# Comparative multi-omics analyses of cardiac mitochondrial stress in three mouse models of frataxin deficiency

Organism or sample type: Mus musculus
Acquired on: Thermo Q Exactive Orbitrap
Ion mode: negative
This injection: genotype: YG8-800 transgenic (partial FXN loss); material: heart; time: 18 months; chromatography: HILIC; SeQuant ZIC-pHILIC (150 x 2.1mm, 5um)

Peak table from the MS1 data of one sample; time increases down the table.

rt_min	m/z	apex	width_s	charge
7.37	131.084	2.7e4	10	-
7.39	212.090	1.4e5	11	-
7.39	185.042	5.1e4	10	-
7.39	215.065	4.8e4	9	-
7.39	188.046	2.7e4	8	-
7.39	187.010	2.3e4	60	-
7.44	127.001	1.9e5	234	-
7.44	147.066	5.6e4	12	-
7.44	131.054	4.3e4	12	-
7.44	101.981	2.9e4	19	-
7.46	246.981	1.1e5	65	-
7.46	227.092	3.2e4	15	-
7.46	234.976	3.2e4	166	-
7.46	242.064	2.9e4	7	-
7.48	345.015	5.3e4	25	-
7.48	143.021	4.5e4	208	-
7.48	381.009	3.6e4	50	-
7.48	229.061	3.0e4	10	-
7.50	234.033	4.6e4	211	-
7.50	469.029	3.0e4	16	-
7.50	248.058	2.8e4	44	-
7.50	148.007	2.4e4	8	-
7.50	410.987	2.4e4	18	-
7.52	189.004	8.4e4	40	-
7.52	196.061	3.2e4	9	-
7.54	169.062	1.8e5	10	-
7.54	365.031	8.3e4	19	-
7.54	204.970	6.0e4	44	-
7.54	328.984	5.0e4	45	-
7.54	330.060	2.4e4	36	-
7.57	283.028	1.4e5	82	1
7.57	447.035	4.8e4	17	-
7.57	248.021	2.9e4	8	-
7.57	262.955	2.8e4	63	-
7.57	250.995	2.4e4	8	-
7.59	217.003	2.8e5	175	-
7.59	202.026	8.2e4	97	-
7.59	299.006	6.0e4	47	-
7.59	216.087	5.4e4	12	-
7.59	174.992	3.2e4	60	-
